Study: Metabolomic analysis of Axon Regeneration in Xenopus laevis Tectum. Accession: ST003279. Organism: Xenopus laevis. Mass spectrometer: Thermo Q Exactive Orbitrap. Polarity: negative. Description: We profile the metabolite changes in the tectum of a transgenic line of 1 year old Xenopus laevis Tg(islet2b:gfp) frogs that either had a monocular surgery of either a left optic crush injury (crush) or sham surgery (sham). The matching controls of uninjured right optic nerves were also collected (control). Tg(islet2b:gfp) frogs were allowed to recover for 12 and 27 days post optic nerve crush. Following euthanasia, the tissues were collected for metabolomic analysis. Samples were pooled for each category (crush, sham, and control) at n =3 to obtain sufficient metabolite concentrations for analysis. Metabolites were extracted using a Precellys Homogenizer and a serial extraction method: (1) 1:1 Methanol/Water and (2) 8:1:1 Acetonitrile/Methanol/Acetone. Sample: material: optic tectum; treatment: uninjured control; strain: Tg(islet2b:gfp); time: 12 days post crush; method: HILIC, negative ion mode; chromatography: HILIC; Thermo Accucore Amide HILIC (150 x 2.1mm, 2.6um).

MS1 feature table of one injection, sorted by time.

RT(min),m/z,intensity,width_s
13.41,118.0037,3.5e4,6
13.41,169.8631,3.2e4,5
13.41,209.8336,3.2e4,6
13.41,270.0656,3.2e4,5
13.41,155.8734,2.8e4,9
13.41,118.0000,2.6e4,5
13.41,240.0049,2.6e4,5
13.41,164.8993,2.5e4,5
13.41,194.9883,2.4e4,21
13.41,92.9269,2.4e4,7
13.41,409.1921,2.3e4,4
13.41,498.2805,2.3e4,6
13.41,107.9928,2.2e4,5
13.41,167.9312,2.1e4,5
13.41,265.1483,2.0e4,19
13.41,189.9208,2.0e4,6
13.41,115.0027,1.9e4,5
13.41,131.0354,1.8e4,5
13.41,171.8599,1.8e4,5
13.41,127.8964,1.6e4,5
13.41,484.2647,1.6e4,5
13.41,311.1691,1.6e4,14
13.41,300.0316,1.6e4,12
13.41,102.9557,1.5e4,13
13.41,314.1127,1.4e4,13
13.41,70.9448,1.4e4,4
13.41,321.1032,1.4e4,4
13.41,249.0996,1.4e4,12
13.41,72.9419,1.2e4,8
13.41,211.0585,1.2e4,5
13.41,130.9557,1.2e4,9
13.41,138.8593,1.2e4,5
13.41,318.0193,1.2e4,10
13.41,126.9041,1.1e4,9
13.41,99.9247,1.1e4,5
13.41,433.2365,1.0e4,14
13.41,101.9467,1.0e4,12
13.41,302.0289,9.6e3,6
13.41,144.0344,9.1e3,10
13.41,382.1579,9.0e3,4
13.41,429.1453,8.4e3,10
13.41,405.2052,8.3e3,14
13.43,160.8412,1.5e5,13
13.43,68.9945,2.8e4,15
13.43,150.8888,2.7e4,6
13.43,208.0592,1.8e4,12
13.43,88.0028,1.7e4,9
13.43,339.2003,1.5e4,13
13.43,172.1116,1.4e4,6
13.43,172.0801,1.4e4,8
13.43,94.9239,1.3e4,9
13.43,172.1100,1.3e4,12
13.43,172.1475,1.2e4,8
13.43,152.8855,8.1e3,5
13.45,158.9903,1.1e5,18
13.45,352.0731,6.8e4,16
13.45,94.9894,3.6e4,5
13.45,137.0083,1.9e4,9
13.45,224.9827,1.6e4,9
13.45,208.9876,8.5e3,21
13.46,178.9767,1.6e5,5
13.46,148.9517,1.5e4,6
13.48,105.0182,1.9e5,10
13.48,148.0066,7.6e4,5
13.48,136.8610,3.7e4,4
13.48,199.0352,2.7e4,5
13.48,68.9944,2.4e4,6
13.48,137.8910,2.0e4,6
13.48,127.0003,2.0e4,4
13.48,242.0019,1.9e4,6
13.48,282.0676,1.8e4,6
13.48,145.9489,1.6e4,5
13.48,134.8963,1.4e4,5
13.48,136.8921,1.3e4,4
13.48,129.9749,1.3e4,12
13.48,146.9652,1.3e4,15
13.48,328.0553,8.9e3,12
13.48,173.8284,8.5e3,14
13.50,131.0353,1.1e4,5
13.52,160.8413,6.1e4,5
13.52,196.8110,6.0e4,3
13.52,131.9893,1.5e4,4
13.52,256.9196,1.1e4,13
13.52,174.8390,1.1e4,5
13.52,512.2958,9.7e3,18
13.53,136.8908,1.1e5,4
13.53,188.8971,5.7e4,6
13.53,167.8361,5.7e4,13
13.53,190.8942,3.8e4,4
13.53,164.8355,2.8e4,5
13.53,169.8346,1.1e4,8
13.53,171.8300,1.0e4,12
13.62,162.8387,1.6e4,8
13.69,132.8669,9.2e4,4
13.69,257.8194,8.9e4,4
13.69,255.8223,8.8e4,4
13.69,256.0496,8.3e4,4
13.69,134.8639,5.1e4,5
13.69,161.8414,3.4e4,4
13.69,134.8651,3.4e4,4
13.69,205.8393,3.3e4,6
13.69,219.8551,3.2e4,4
13.69,221.8522,3.2e4,4
13.69,123.9010,3.2e4,4
13.69,159.8444,3.1e4,4
13.69,259.8165,2.9e4,5
13.69,207.8364,2.8e4,6
13.69,258.0467,2.5e4,5
13.69,136.8621,2.4e4,4
13.69,180.9725,2.1e4,6
13.69,381.1604,2.0e4,4
13.69,196.8110,1.8e4,7
13.69,119.9459,1.7e4,4
13.69,164.8387,1.6e4,4
13.69,127.0003,1.6e4,4
13.69,162.8417,1.6e4,4
13.69,140.9118,1.4e4,4
13.69,125.8992,1.3e4,4
13.69,200.8050,1.3e4,4
13.69,135.9700,1.2e4,4
13.69,186.1032,1.2e4,5
13.69,119.0339,1.2e4,4
13.69,125.8981,1.1e4,4
13.69,167.9310,1.1e4,5
13.69,203.7987,1.1e4,4
13.69,441.6815,1.1e4,8
13.69,200.1189,1.0e4,4
13.69,439.6846,9.8e3,8
13.69,136.8610,9.2e3,4
13.69,146.9651,9.0e3,4
13.71,158.9902,2.1e4,9
13.71,107.9927,1.4e4,7
13.74,178.9764,1.4e4,5
13.76,193.8151,7.7e4,3
13.76,84.9499,5.7e4,3
13.76,198.8079,3.6e4,3
13.76,105.9592,1.4e4,5
13.76,182.9878,8.9e3,3
13.78,132.8669,6.2e4,4
13.78,160.8411,4.9e4,3
13.78,164.8353,1.9e4,12
13.78,68.9944,1.8e4,3
13.78,190.8941,1.5e4,5
13.78,169.8630,1.4e4,20
13.78,194.9881,1.4e4,3
13.78,150.8885,1.0e4,4
13.78,294.9825,9.0e3,20
13.79,158.9903,1.1e5,4
13.79,162.8382,5.1e4,5
13.79,231.0710,2.2e4,7
13.79,84.9894,2.0e4,9
13.79,224.9826,1.5e4,14
13.79,135.0190,8.3e3,5
13.81,82.9529,2.1e5,6
13.81,186.1032,9.2e4,4
13.81,160.8412,5.8e4,13
13.81,134.8639,5.2e4,7
13.81,219.8551,4.0e4,12
13.81,221.8522,3.9e4,12
13.81,207.8365,2.9e4,19
13.81,136.8621,2.3e4,5
13.81,156.0559,2.1e4,4
13.81,223.8493,1.2e4,17
13.81,262.9763,8.9e3,20
13.81,177.8442,8.3e3,19
13.83,178.9767,2.2e5,13
13.83,162.9816,1.4e5,18
13.83,244.9855,5.8e4,21
13.83,336.0782,4.7e4,19
13.83,148.9517,3.3e4,8
13.83,135.9701,2.3e4,7
13.83,144.9909,1.8e4,8
13.83,344.9794,1.6e4,21
13.83,353.0763,1.4e4,19
13.83,209.8335,1.1e4,25
13.83,265.1482,1.1e4,7
13.83,168.9886,1.0e4,7
13.85,82.9707,1.5e5,14
13.85,105.0182,1.4e5,4
13.85,196.8110,4.2e4,20
13.85,128.9586,2.4e4,14
13.85,182.9880,1.9e4,6
13.85,195.8058,1.4e4,15
13.85,126.9349,1.1e4,8
13.85,94.9239,9.6e3,5
13.85,195.8153,8.2e3,9
13.86,172.0832,3.2e4,6
13.86,179.8917,1.5e4,14
13.86,112.9867,9.5e3,9
13.88,352.0730,8.8e4,9
13.88,113.9879,3.5e4,20
13.88,68.9945,3.2e4,8
13.88,248.9734,1.7e4,21
13.90,162.8383,5.8e4,15
13.90,148.0066,4.3e4,8
13.90,153.8678,4.2e4,6
13.90,135.8939,4.1e4,8
13.90,228.9940,3.8e4,19
13.90,255.8224,3.7e4,16
13.90,257.8195,3.4e4,19
